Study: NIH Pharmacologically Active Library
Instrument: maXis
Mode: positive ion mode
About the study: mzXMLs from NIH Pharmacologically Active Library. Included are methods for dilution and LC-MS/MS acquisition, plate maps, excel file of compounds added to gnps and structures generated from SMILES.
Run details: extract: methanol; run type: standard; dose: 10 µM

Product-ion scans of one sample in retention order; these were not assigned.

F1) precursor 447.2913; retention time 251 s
peaks <- data.frame(mz = c(129.1273, 129.1635, 143.0947, 185.1194, 206.0183, 228.9763, 235.0853, 241.1572, 248.9432, 251.9070, 284.1216, 291.1801, 313.6641, 313.9462, 316.2072, 324.2315, 338.8979, 339.2130, 351.1941, 359.2367, 372.1313, 397.7924, 444.4516, 445.2797, 447.2884),
  intensity = c(218, 176, 303, 352, 206, 218, 176, 315, 212, 194, 249, 206, 85, 121, 151, 194, 273, 158, 170, 224, 151, 230, 224, 267, 1000))

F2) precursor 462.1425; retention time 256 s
peaks <- data.frame(mz = c(60.9448, 106.0566, 125.0192, 126.0184, 126.9922, 127.0169, 132.9895, 134.9754, 138.0346, 140.0541, 143.0258, 151.0353, 156.9405, 165.0512, 191.1252, 192.8793, 193.0434, 193.0811, 194.0428, 195.0286, 199.0899, 224.9317, 283.0025, 284.1353, 289.1800, 349.2166, 356.8756, 374.9012),
  intensity = c(95, 65, 307, 93, 120, 77, 124, 104, 81, 93, 88, 126, 93, 88, 129, 74, 1000, 81, 307, 90, 104, 68, 108, 86, 106, 74, 86, 68))

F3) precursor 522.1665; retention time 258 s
peaks <- data.frame(mz = c(106.0730, 125.0149, 126.9922, 133.0698, 138.1105, 150.9594, 168.9767, 193.0405, 194.0430, 195.0398, 217.0614, 238.9525, 252.8463, 302.8527, 338.2316, 339.1033, 361.9431, 384.8904, 393.2881, 395.4857, 490.7880, 520.3757),
  intensity = c(193, 193, 216, 199, 278, 199, 239, 1000, 188, 267, 205, 182, 188, 250, 284, 136, 307, 136, 170, 51, 136, 205))

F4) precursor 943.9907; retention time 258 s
peaks <- data.frame(mz = c(132.9895, 209.0578, 259.8217, 397.8960, 398.8454, 484.5554, 504.0337, 508.0051, 527.2360, 583.7350, 606.0357, 644.7860, 660.8557, 663.5703, 702.9026, 703.7631, 723.8474, 727.3644, 738.7998, 807.9944, 815.4684, 888.8043, 898.9681, 921.9755, 927.4470, 943.9973),
  intensity = c(208, 215, 255, 195, 208, 248, 128, 269, 107, 181, 161, 121, 201, 255, 54, 181, 168, 128, 188, 161, 148, 376, 154, 148, 121, 1000))

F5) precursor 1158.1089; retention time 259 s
peaks <- data.frame(mz = c(160.9477, 233.1608, 235.8674, 237.1108, 238.1103, 240.1169, 259.1292, 290.7525, 451.3221, 459.0036, 604.0627, 609.7997, 645.8731, 661.4647, 662.7502, 662.8116, 704.6451, 732.9362, 819.6627, 829.7454, 831.6729, 862.7527, 865.3972, 876.7405, 943.9547, 944.0443, 945.9836, 969.3024),
  intensity = c(118, 85, 118, 1000, 110, 101, 99, 93, 99, 96, 82, 123, 96, 96, 79, 77, 74, 79, 93, 115, 88, 96, 90, 82, 90, 82, 99, 153))

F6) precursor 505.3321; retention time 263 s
peaks <- data.frame(mz = c(139.1532, 157.1448, 193.0367, 215.0280, 216.1794, 228.8227, 235.8947, 238.0824, 245.1235, 250.1694, 290.1180, 294.2243, 296.9962, 306.8558, 320.8857, 324.2136, 332.8536, 343.2463, 348.1273, 349.7297, 354.8027, 356.1837, 372.8611, 374.8161, 438.3631, 460.2663, 498.1566, 505.3346),
  intensity = c(103, 55, 91, 63, 73, 89, 73, 97, 65, 75, 69, 121, 77, 67, 89, 69, 81, 69, 69, 67, 89, 65, 93, 67, 61, 61, 93, 1000))

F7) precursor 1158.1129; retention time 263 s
peaks <- data.frame(mz = c(107.9692, 114.8530, 176.8990, 236.1771, 236.8402, 237.1067, 238.0500, 238.1285, 239.1062, 239.1400, 241.1071, 241.1572, 241.1850, 338.8026, 347.1365, 368.1489, 426.2628, 459.5407, 810.7286, 890.5845, 924.8416, 943.9782, 944.0921, 945.0545, 945.5910, 981.7221, 1028.8469, 1091.9884),
  intensity = c(137, 120, 154, 171, 137, 1000, 147, 161, 117, 104, 157, 134, 151, 127, 90, 144, 104, 90, 97, 100, 124, 144, 141, 114, 107, 107, 104, 127))

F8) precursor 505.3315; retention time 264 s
peaks <- data.frame(mz = c(95.0048, 121.9428, 162.1239, 193.0478, 224.9524, 234.9114, 258.9240, 263.8215, 271.1357, 279.8769, 282.2159, 287.2773, 309.8477, 356.2214, 360.1540, 363.0304, 389.2445, 396.8681, 403.4894, 407.1599, 410.0446, 419.2894, 429.8579, 440.9465, 450.8864, 466.8357, 495.3310, 505.3346),
  intensity = c(34, 39, 46, 62, 51, 41, 44, 40, 56, 36, 38, 66, 60, 36, 43, 41, 50, 46, 43, 70, 39, 46, 55, 52, 49, 50, 56, 1000))

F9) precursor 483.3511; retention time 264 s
peaks <- data.frame(mz = c(48.0157, 62.0075, 114.1055, 117.0842, 128.0147, 128.9916, 155.8103, 156.0912, 165.0463, 172.8615, 193.0426, 194.0437, 195.0376, 196.0419, 197.0407, 202.1117, 227.0619, 254.8821, 279.0584, 281.8382, 286.0035, 296.1256, 331.9103, 413.7650, 464.1818, 469.1306, 480.1599, 481.3970),
  intensity = c(76, 78, 83, 102, 78, 72, 91, 85, 82, 82, 542, 381, 1000, 252, 80, 91, 104, 93, 74, 83, 76, 72, 99, 85, 89, 93, 112, 76))

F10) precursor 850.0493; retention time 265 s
peaks <- data.frame(mz = c(114.0949, 243.9346, 319.9274, 416.8924, 427.1551, 440.7835, 443.7512, 488.7878, 492.0363, 498.8011, 512.7531, 521.8339, 525.7285, 527.9945, 540.1005, 543.9373, 582.7348, 602.9230, 607.9968, 619.2330, 624.0466, 686.8268, 691.7073, 691.7702, 701.9738, 787.3135, 808.0070, 808.9899),
  intensity = c(378, 261, 387, 297, 441, 288, 261, 315, 270, 306, 279, 171, 306, 261, 252, 225, 234, 198, 252, 288, 432, 171, 333, 198, 297, 234, 1000, 360))

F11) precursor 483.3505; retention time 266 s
peaks <- data.frame(mz = c(125.0155, 126.0161, 127.0032, 127.0101, 128.0125, 128.9849, 132.9160, 136.0760, 140.0446, 158.0544, 165.0515, 167.0392, 193.0420, 194.0444, 195.0384, 196.0422, 215.9133, 217.9890, 243.9410, 315.1077, 343.2981, 350.8736, 358.0232, 364.0514, 368.8865, 480.1551, 481.1751, 481.3928),
  intensity = c(83, 87, 91, 160, 109, 91, 101, 81, 97, 75, 99, 178, 449, 439, 1000, 300, 93, 85, 99, 77, 99, 79, 95, 91, 79, 213, 130, 103))

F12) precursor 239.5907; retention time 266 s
peaks <- data.frame(mz = c(97.0273, 100.0103, 109.0433, 113.9015, 125.0153, 126.9876, 127.0033, 131.0775, 133.0399, 133.1617, 135.0659, 137.0179, 151.0254, 152.0618, 153.0230, 157.0875, 163.9054, 165.0362, 165.0643, 166.0451, 176.0187, 183.0636, 188.0846, 192.7935, 193.0368, 195.0497, 212.1513, 216.9381),
  intensity = c(457, 217, 500, 337, 1000, 217, 489, 424, 370, 196, 489, 522, 435, 533, 391, 554, 380, 543, 565, 380, 446, 348, 435, 467, 489, 543, 435, 402))

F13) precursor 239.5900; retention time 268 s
peaks <- data.frame(mz = c(94.0623, 95.0727, 97.0242, 109.0404, 121.0740, 122.0593, 126.9988, 133.0399, 135.0609, 137.0155, 138.0379, 140.0021, 145.0369, 146.0647, 152.0347, 165.9271, 169.0852, 180.0312, 183.0562, 183.0748, 188.0856, 192.0286, 193.0432, 193.0864, 194.0418, 195.0356, 205.9497, 207.1024),
  intensity = c(336, 363, 885, 522, 354, 389, 416, 416, 354, 451, 345, 327, 327, 434, 354, 478, 310, 416, 540, 292, 434, 327, 1000, 469, 407, 416, 381, 389))

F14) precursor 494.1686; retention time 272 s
peaks <- data.frame(mz = c(69.0756, 105.0708, 107.0221, 125.0159, 156.8905, 162.9359, 193.0139, 193.0418, 193.0782, 193.1722, 194.0464, 194.9189, 195.0405, 204.1115, 238.1377, 239.1309, 254.9774, 290.8575, 298.1396, 311.2155, 315.8323, 334.8940, 336.9039, 357.0219, 432.8590, 457.0609),
  intensity = c(121, 118, 80, 225, 98, 89, 145, 1000, 80, 83, 263, 130, 107, 98, 50, 104, 80, 107, 74, 112, 68, 101, 101, 115, 68, 77))

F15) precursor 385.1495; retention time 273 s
peaks <- data.frame(mz = c(77.0781, 83.8669, 124.1107, 126.9854, 130.9818, 138.1265, 139.1274, 146.0764, 158.0687, 178.0631, 179.0791, 180.0823, 186.1011, 187.1179, 211.8295, 212.0526, 212.9114, 213.0514, 226.1271, 238.0702, 252.9886, 271.1881, 278.1017, 305.0387, 307.1280, 382.1500, 383.1194, 385.1524),
  intensity = c(224, 259, 199, 174, 214, 1000, 199, 254, 229, 174, 249, 254, 179, 214, 214, 806, 239, 438, 184, 229, 219, 179, 199, 189, 209, 184, 189, 622))

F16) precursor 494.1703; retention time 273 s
peaks <- data.frame(mz = c(50.9373, 96.9528, 125.0164, 151.0278, 165.0438, 174.0989, 182.9970, 193.0426, 194.0497, 195.0329, 196.0627, 200.8828, 320.8501, 331.1167, 333.1262, 334.8576, 339.8696, 340.0201, 345.3293, 348.9486, 366.8860, 378.2690, 416.1206, 477.1573),
  intensity = c(90, 133, 268, 97, 69, 109, 133, 1000, 95, 71, 47, 62, 45, 73, 111, 73, 73, 73, 50, 76, 107, 76, 57, 90))

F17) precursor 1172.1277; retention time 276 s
peaks <- data.frame(mz = c(106.1160, 205.1110, 208.0978, 210.2625, 226.9601, 251.1241, 251.1859, 252.1251, 298.2086, 444.8718, 551.6848, 622.9041, 627.7020, 635.8063, 637.4033, 641.3741, 678.3979, 691.2212, 740.7380, 762.7021, 765.9045, 785.7066, 801.3549, 940.8486, 944.0045, 944.9803, 981.9352, 1020.5590),
  intensity = c(145, 82, 82, 148, 116, 1000, 157, 327, 107, 107, 91, 113, 141, 116, 94, 104, 129, 91, 94, 182, 120, 97, 85, 97, 220, 88, 101, 141))

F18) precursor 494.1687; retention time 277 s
peaks <- data.frame(mz = c(125.0178, 126.9955, 193.0419, 194.0443, 195.0369),
  intensity = c(82, 53, 1000, 172, 121))

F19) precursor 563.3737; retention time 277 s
peaks <- data.frame(mz = c(171.8060, 250.1807, 252.1885, 259.0844, 263.1658, 264.8766, 266.1415, 280.2935, 295.2873, 329.7854, 337.1234, 342.2812, 358.8184, 365.1880, 373.0845, 380.2228, 382.0530, 383.1158, 383.9461, 442.3314, 448.2913, 471.6823, 477.1272, 478.4890, 528.3929, 556.3132, 561.3430, 563.3748),
  intensity = c(43, 35, 36, 52, 30, 43, 40, 42, 48, 41, 32, 30, 30, 28, 28, 51, 41, 29, 30, 44, 31, 32, 31, 43, 45, 40, 33, 1000))

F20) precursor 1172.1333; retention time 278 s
peaks <- data.frame(mz = c(81.1139, 173.0134, 175.8129, 213.7750, 237.1040, 251.1228, 252.1307, 253.1376, 547.1641, 701.1888, 721.9905, 753.9490, 768.6226, 819.6799, 862.1508, 871.6855, 876.6228, 879.8610, 909.8022, 918.2989, 921.6313, 938.3594, 943.9761, 944.9781, 945.0658, 977.6987, 1042.7935, 1052.5924),
  intensity = c(131, 146, 146, 135, 150, 1000, 117, 146, 109, 146, 117, 124, 113, 109, 99, 131, 113, 131, 146, 120, 120, 106, 442, 142, 179, 99, 128, 135))

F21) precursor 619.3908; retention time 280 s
peaks <- data.frame(mz = c(130.0610, 250.1773, 251.1793, 392.2035, 393.2079),
  intensity = c(50, 1000, 212, 219, 69))

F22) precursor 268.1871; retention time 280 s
peaks <- data.frame(mz = c(49.9562, 101.0621, 108.9810, 117.0499, 119.0155, 130.0632, 144.0799, 156.0815, 160.0526, 162.0481, 167.0691, 169.0803, 179.0820, 182.0910, 183.0947, 184.0974, 185.1007, 187.1372, 196.1159, 197.1154, 220.0271, 223.0105, 232.9907, 235.9103, 239.1434, 249.0754, 260.2391, 261.0585),
  intensity = c(693, 443, 580, 455, 511, 455, 557, 500, 455, 511, 614, 511, 477, 466, 477, 477, 568, 511, 545, 1000, 489, 489, 557, 477, 455, 432, 693, 523))

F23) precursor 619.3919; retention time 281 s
peaks <- data.frame(mz = c(250.1764, 251.1782, 252.1845, 392.2012, 393.2056),
  intensity = c(1000, 170, 67, 207, 79))

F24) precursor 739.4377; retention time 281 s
peaks <- data.frame(mz = c(98.0771, 112.0631, 125.0793, 126.0823, 143.8243, 155.8601, 164.0701, 175.8946, 176.0703, 198.0129, 208.1637, 217.9890, 218.1199, 219.1278, 225.0988, 245.1158, 260.1356, 276.1171, 288.1407, 289.1515, 329.2362, 370.2206, 370.2717, 371.2297, 392.1992, 393.1972, 460.1855, 542.0870),
  intensity = c(71, 102, 296, 86, 64, 82, 137, 77, 116, 76, 68, 68, 71, 76, 68, 79, 126, 69, 835, 118, 71, 1000, 71, 130, 83, 69, 68, 68))

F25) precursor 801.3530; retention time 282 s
peaks <- data.frame(mz = c(100.8821, 185.1195, 244.1120, 258.9242, 268.1225, 278.0022, 296.0470, 297.2400, 307.0452, 308.0612, 319.9418, 331.1566, 391.1122, 392.2074, 403.8815, 432.1445, 433.1476, 434.1466, 435.1430, 451.8211, 455.4796, 473.0664, 482.4633, 518.2122, 572.1746, 583.5811, 785.2043, 792.0345),
  intensity = c(175, 182, 178, 152, 156, 167, 193, 160, 528, 171, 156, 164, 164, 640, 175, 1000, 152, 680, 190, 152, 156, 193, 178, 178, 171, 160, 190, 156))

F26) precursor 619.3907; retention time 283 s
peaks <- data.frame(mz = c(247.1275, 250.1764, 251.1794, 252.2026, 268.1019, 288.1463, 370.2142, 392.2045, 393.2042, 394.2021),
  intensity = c(48, 1000, 164, 48, 48, 41, 46, 590, 192, 60))

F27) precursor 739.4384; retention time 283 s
peaks <- data.frame(mz = c(97.0763, 98.0796, 125.0815, 148.0771, 162.0556, 164.0676, 165.0705, 174.0875, 176.0687, 177.0733, 189.0679, 200.0675, 201.0671, 202.0881, 216.1045, 218.1151, 243.1065, 260.0848, 260.1435, 288.1440, 289.1470, 315.8996, 370.2213, 371.2180, 392.2123, 395.2364),
  intensity = c(55, 58, 356, 68, 57, 120, 58, 52, 145, 52, 78, 47, 53, 150, 58, 125, 97, 48, 48, 1000, 201, 41, 769, 200, 62, 41))

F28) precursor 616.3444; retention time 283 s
peaks <- data.frame(mz = c(190.0892, 197.0618, 198.0969, 247.1285, 247.1565, 248.1273, 249.9681, 250.1776, 266.0927, 267.1120, 344.1100, 392.2023, 393.2060, 394.2172, 444.1792, 599.1465),
  intensity = c(53, 53, 42, 137, 43, 45, 41, 1000, 41, 60, 55, 431, 243, 63, 42, 43))

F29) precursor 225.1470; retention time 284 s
peaks <- data.frame(mz = c(92.0521, 93.8984, 95.0857, 99.0493, 108.0600, 109.1057, 110.0140, 119.0046, 119.0797, 120.0818, 121.1019, 123.0818, 128.0823, 135.0818, 141.0474, 149.0957, 159.0821, 165.1246, 167.0684, 171.1004, 177.0878, 178.1004, 179.0739, 192.1143, 195.1015, 210.1238, 211.1287, 225.1483),
  intensity = c(70, 66, 69, 66, 80, 69, 76, 76, 110, 68, 167, 77, 68, 80, 134, 306, 134, 106, 207, 123, 253, 70, 68, 66, 302, 177, 122, 1000))

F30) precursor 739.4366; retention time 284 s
peaks <- data.frame(mz = c(98.0830, 122.9979, 125.0817, 126.0865, 133.0216, 160.0811, 164.0662, 165.0694, 176.0698, 176.0927, 202.0869, 203.0892, 203.1204, 216.0596, 216.2586, 234.8780, 243.1080, 244.1151, 245.1350, 260.1407, 288.1466, 289.1432, 370.2238, 371.2302, 392.2062, 409.4485, 453.1760, 529.3677),
  intensity = c(130, 133, 746, 173, 165, 121, 214, 171, 318, 179, 162, 139, 142, 127, 133, 127, 145, 150, 127, 173, 1000, 214, 905, 376, 292, 162, 127, 139))

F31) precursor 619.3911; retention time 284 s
peaks <- data.frame(mz = c(50.9444, 123.0024, 207.1341, 237.0917, 245.1331, 247.1289, 248.1315, 249.1664, 250.1755, 251.1823, 253.0869, 266.1512, 267.1056, 267.1269, 282.1793, 288.8956, 316.2004, 347.1034, 349.0046, 356.0075, 382.1229, 391.8171, 392.2029, 392.2650, 392.9802, 393.2032, 395.2065, 404.0576),
  intensity = c(53, 53, 53, 53, 52, 199, 71, 52, 1000, 228, 58, 67, 51, 61, 49, 57, 52, 55, 52, 65, 52, 67, 667, 53, 60, 194, 55, 53))

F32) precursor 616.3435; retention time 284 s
peaks <- data.frame(mz = c(200.0712, 213.0945, 214.1010, 215.8198, 216.8913, 218.1712, 234.1769, 239.0756, 245.0926, 247.1310, 248.1355, 250.1769, 251.1814, 265.1455, 267.1100, 268.1193, 283.0627, 287.1493, 288.1383, 306.7689, 310.1330, 368.8980, 392.2040, 393.2082, 506.7228, 552.9008, 567.5563, 571.2513),
  intensity = c(78, 65, 70, 70, 100, 74, 67, 67, 61, 240, 122, 999, 115, 59, 74, 62, 65, 78, 59, 74, 64, 65, 1000, 222, 61, 62, 64, 65))

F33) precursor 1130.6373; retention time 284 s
peaks <- data.frame(mz = c(152.8557, 164.9211, 220.9375, 277.2560, 295.1094, 379.8968, 382.2280, 392.2031, 393.2034, 394.2165, 397.8721, 438.8387, 465.2161, 514.7563, 538.1136, 582.7351, 694.7944, 701.1254, 712.7518, 726.2965, 753.0472, 784.0335, 819.3150, 838.6844, 841.2053, 842.9900, 953.1595, 992.6103),
  intensity = c(149, 123, 221, 167, 163, 149, 163, 1000, 246, 199, 127, 123, 130, 145, 134, 138, 127, 196, 123, 145, 134, 156, 145, 130, 152, 141, 145, 192))

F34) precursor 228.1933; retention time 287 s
peaks <- data.frame(mz = c(90.9460, 101.9464, 104.9567, 156.0803, 170.0963, 171.0789, 171.1066, 174.9799, 185.0789, 186.9656, 209.0463, 211.0569, 211.0945),
  intensity = c(381, 354, 389, 381, 398, 133, 1000, 124, 336, 469, 44, 221, 168))

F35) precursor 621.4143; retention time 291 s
peaks <- data.frame(mz = c(67.9242, 107.9672, 133.9897, 136.0806, 139.0687, 175.1061, 187.0145, 207.1254, 267.1878, 302.0287, 336.8820, 346.0916, 367.1758, 378.8072, 383.1622, 393.8445, 393.9156, 406.1525, 433.1116, 462.4424, 480.2622, 490.0207, 515.4427, 535.2361, 598.1528, 598.9903, 619.3419, 621.4149),
  intensity = c(47, 60, 54, 39, 45, 44, 44, 57, 39, 45, 40, 40, 51, 70, 59, 46, 46, 52, 40, 42, 51, 48, 45, 53, 45, 44, 42, 1000))

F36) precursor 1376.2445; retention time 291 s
peaks <- data.frame(mz = c(297.8612, 362.7195, 365.9563, 367.1838, 368.1963, 382.6598, 386.1876, 401.1499, 417.0143, 425.8890, 428.1594, 442.6617, 455.2385, 455.3264, 456.2426, 457.2639, 511.8385, 629.5977, 676.9310, 715.7462, 747.9486, 781.7552, 793.0482, 887.9315, 943.9957, 945.0021, 1016.3278, 1205.2324),
  intensity = c(144, 107, 150, 482, 227, 107, 129, 126, 110, 110, 153, 138, 1000, 117, 595, 138, 120, 123, 129, 135, 114, 117, 104, 123, 199, 129, 107, 107))

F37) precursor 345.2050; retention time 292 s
peaks <- data.frame(mz = c(94.1280, 96.0202, 116.0592, 116.1064, 143.0876, 145.1017, 148.1238, 157.1004, 167.0874, 169.0998, 172.1243, 173.0981, 175.7969, 187.1125, 195.1191, 197.1328, 212.1744, 237.1682, 238.1347, 238.1654, 238.2053, 239.1389, 242.1412, 247.1564, 263.1744, 268.1775, 297.1884, 343.1616),
  intensity = c(365, 336, 328, 328, 380, 358, 343, 328, 1000, 372, 350, 540, 321, 372, 365, 343, 350, 328, 365, 358, 365, 394, 314, 336, 365, 671, 365, 350))

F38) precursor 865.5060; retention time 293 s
peaks <- data.frame(mz = c(121.0623, 133.1019, 143.0857, 147.1154, 149.1332, 157.1019, 159.1134, 171.0800, 171.1193, 213.1253, 225.1584, 249.1608, 267.1734, 268.1766, 269.1876, 279.1743, 287.1963, 297.1792, 298.1877, 309.1828, 310.1869, 327.1940, 345.2021, 346.2126, 415.2522, 433.2587, 434.2578, 435.2588),
  intensity = c(407, 105, 86, 92, 128, 151, 113, 93, 87, 104, 121, 111, 242, 119, 136, 89, 105, 155, 141, 351, 126, 525, 677, 196, 87, 1000, 264, 146))

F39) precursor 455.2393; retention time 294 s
peaks <- data.frame(mz = c(145.0513, 170.1013, 183.1236, 189.1244, 206.0983, 209.1354, 212.0266, 214.8938, 239.1370, 262.1334, 267.1703, 268.1746, 276.8915, 281.1837, 337.1232, 338.8686, 342.1742, 359.1424, 367.1840, 368.0268, 368.1863, 386.1955, 411.1779, 419.1509, 446.2074, 449.2228, 453.1970, 455.2414),
  intensity = c(215, 154, 250, 101, 96, 149, 211, 114, 96, 66, 202, 167, 66, 197, 140, 154, 75, 149, 1000, 79, 246, 145, 175, 184, 92, 158, 162, 184))

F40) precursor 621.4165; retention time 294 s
peaks <- data.frame(mz = c(147.0140, 161.0234, 240.0798, 268.1778, 304.2466, 305.6751, 325.0959, 341.0889, 343.0989, 352.2020, 372.4578, 377.0931, 389.2442, 396.1547, 398.8690, 401.1460, 403.3016, 404.7819, 419.1101, 429.1608, 466.4402, 467.6876, 470.1400, 543.3711, 545.3587, 569.2501, 588.7948, 621.4150),
  intensity = c(17, 20, 19, 17, 20, 22, 21, 17, 20, 18, 21, 17, 20, 17, 19, 17, 17, 20, 18, 23, 18, 18, 20, 17, 20, 25, 17, 1000))

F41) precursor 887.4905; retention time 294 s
peaks <- data.frame(mz = c(122.0637, 158.9239, 192.9178, 213.0886, 247.1564, 252.1441, 267.1748, 268.1778, 285.1759, 300.2224, 301.7763, 343.1800, 345.2109, 364.1776, 364.6743, 365.1767, 367.1841, 370.2065, 375.1978, 419.1698, 455.1583, 455.2389, 456.2425, 471.2195, 536.7568, 538.2796, 730.7498, 789.0961),
  intensity = c(81, 79, 79, 81, 92, 77, 77, 74, 84, 74, 76, 86, 113, 119, 81, 76, 457, 77, 81, 87, 74, 1000, 329, 140, 92, 77, 94, 79))

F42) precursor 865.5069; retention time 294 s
peaks <- data.frame(mz = c(121.0666, 122.0791, 147.0768, 155.0932, 173.0929, 193.1044, 195.1302, 213.1322, 236.1455, 244.9367, 267.1763, 269.1598, 273.1616, 279.1712, 282.1825, 292.1693, 297.1796, 309.1866, 327.9408, 345.2086, 375.1669, 392.0139, 411.8603, 433.2586, 433.3064, 434.2598, 530.0775, 631.5270),
  intensity = c(696, 281, 281, 251, 287, 269, 304, 304, 251, 275, 567, 310, 269, 661, 251, 263, 433, 474, 251, 836, 281, 275, 263, 1000, 269, 409, 327, 327))

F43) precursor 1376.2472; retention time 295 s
peaks <- data.frame(mz = c(107.9672, 214.2088, 246.0750, 367.1868, 367.2904, 367.7330, 368.1881, 375.4293, 406.2329, 425.8975, 454.8341, 455.2401, 455.3224, 456.2343, 458.2321, 459.7800, 461.4930, 605.7465, 653.7473, 664.5908, 788.7777, 880.6579, 943.9908, 945.0383, 998.7587, 1000.0864, 1037.5101, 1147.5454),
  intensity = c(78, 90, 92, 541, 96, 90, 188, 101, 78, 85, 101, 1000, 108, 359, 90, 76, 96, 87, 90, 99, 90, 83, 379, 161, 81, 94, 90, 94))

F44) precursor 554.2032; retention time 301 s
peaks <- data.frame(mz = c(99.0036, 112.1115, 125.0146, 125.9088, 126.9917, 127.8818, 135.1441, 139.0030, 139.8491, 165.0463, 175.0297, 193.0423, 193.0975, 194.0485, 195.0424, 208.9167, 276.0971, 317.1317, 317.1671, 318.0149, 337.1048, 338.3521, 343.8919, 384.1329, 438.0923, 457.1715, 476.0492, 554.2043),
  intensity = c(79, 83, 146, 118, 77, 87, 75, 116, 91, 83, 87, 1000, 87, 98, 193, 73, 83, 75, 79, 102, 102, 73, 85, 126, 77, 110, 91, 175))

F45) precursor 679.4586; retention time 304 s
peaks <- data.frame(mz = c(143.0757, 210.1729, 252.9158, 267.9269, 315.0970, 336.9259, 338.9346, 344.2021, 372.8844, 373.0266, 392.1204, 409.0458, 409.0981, 419.4118, 426.8303, 437.1681, 437.2014, 459.1911, 475.3114, 487.2622, 495.7121, 511.2333, 513.1228, 518.1304, 540.9381, 551.7545, 571.9602, 679.4636),
  intensity = c(71, 89, 66, 73, 87, 66, 83, 64, 118, 66, 85, 79, 60, 58, 66, 71, 75, 77, 114, 60, 89, 87, 93, 79, 56, 77, 79, 1000))

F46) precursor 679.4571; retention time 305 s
peaks <- data.frame(mz = c(132.9803, 173.0526, 177.0421, 275.0532, 276.8552, 297.1027, 323.1432, 354.9192, 386.8765, 387.3229, 400.8513, 406.9433, 427.1512, 440.0904, 443.0473, 463.4619, 486.0900, 502.7922, 522.8394, 525.5052, 531.5543, 532.8906, 604.7721, 615.0009, 655.4838, 662.3505, 677.5322, 679.4600),
  intensity = c(62, 52, 62, 47, 56, 70, 41, 42, 48, 44, 42, 46, 42, 50, 57, 41, 50, 53, 42, 65, 52, 50, 46, 67, 62, 53, 45, 1000))

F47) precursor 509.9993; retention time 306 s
peaks <- data.frame(mz = c(109.0454, 124.0598, 125.0166, 126.9966, 155.1924, 161.2104, 164.0711, 165.0464, 185.0247, 192.2219, 193.0427, 194.0436, 195.0408, 196.0405, 223.0876, 233.0331, 242.0453, 246.8500, 251.1969, 253.0805, 310.0721, 360.2599, 392.2742, 402.8182, 404.2656, 443.0473, 462.1430, 507.3413),
  intensity = c(92, 82, 223, 232, 80, 102, 116, 99, 80, 121, 1000, 191, 162, 131, 80, 90, 121, 87, 85, 109, 119, 128, 85, 87, 111, 97, 208, 82))

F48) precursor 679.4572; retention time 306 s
peaks <- data.frame(mz = c(139.0665, 155.0610, 181.1145, 202.0104, 204.9513, 250.1758, 251.1716, 273.1646, 289.0952, 319.3759, 376.9734, 377.4644, 390.1326, 404.6538, 404.8100, 487.3194, 509.1944, 547.3547, 554.8727, 561.2107, 569.4925, 574.9297, 616.6505, 623.5696, 624.6038, 661.3672, 667.5958, 679.4574),
  intensity = c(24, 33, 30, 21, 22, 28, 23, 36, 35, 25, 29, 25, 27, 22, 26, 27, 26, 27, 25, 23, 30, 22, 23, 22, 24, 25, 24, 1000))

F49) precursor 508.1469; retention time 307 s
peaks <- data.frame(mz = c(122.0967, 123.0575, 125.0145, 126.9921, 135.0771, 147.0657, 156.0142, 156.0963, 160.0626, 165.0501, 176.1402, 193.0413, 194.0423, 197.0450, 208.9110, 228.0648, 233.0726, 255.1015, 265.0094, 280.8802, 305.1674, 313.2062, 327.1088, 405.6674, 422.8060, 446.8132, 462.1481, 505.3230),
  intensity = c(104, 109, 187, 115, 136, 125, 123, 144, 144, 147, 123, 1000, 155, 120, 117, 120, 112, 112, 115, 101, 109, 125, 139, 117, 131, 112, 192, 187))

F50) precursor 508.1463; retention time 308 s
peaks <- data.frame(mz = c(125.0150, 126.9967, 165.0516, 177.9623, 185.0112, 193.0411, 194.0428, 195.0449, 212.9406, 220.0184, 236.0569, 243.1272, 259.8795, 271.0867, 272.1167, 274.8585, 282.8652, 289.1765, 294.9556, 307.1351, 349.8082, 360.3582, 410.8352, 431.2293, 461.1810, 462.1503, 474.2447, 506.3303),
  intensity = c(316, 115, 118, 131, 153, 1000, 233, 386, 153, 160, 118, 109, 128, 227, 109, 109, 121, 96, 112, 166, 115, 141, 118, 131, 176, 240, 156, 115))

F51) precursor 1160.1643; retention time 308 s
peaks <- data.frame(mz = c(132.9842, 135.0078, 202.0949, 219.0571, 235.1649, 237.1714, 239.0910, 239.1607, 240.1647, 241.1698, 242.1599, 322.3601, 530.1449, 551.7454, 588.9884, 592.0258, 656.9881, 682.0367, 715.6775, 743.5628, 760.7738, 844.7594, 897.8227, 921.0813, 936.7929, 944.0045, 985.0060, 1007.8247),
  intensity = c(208, 111, 117, 117, 182, 176, 137, 1000, 182, 104, 127, 107, 140, 124, 134, 143, 130, 147, 91, 98, 94, 114, 124, 101, 107, 241, 101, 121))
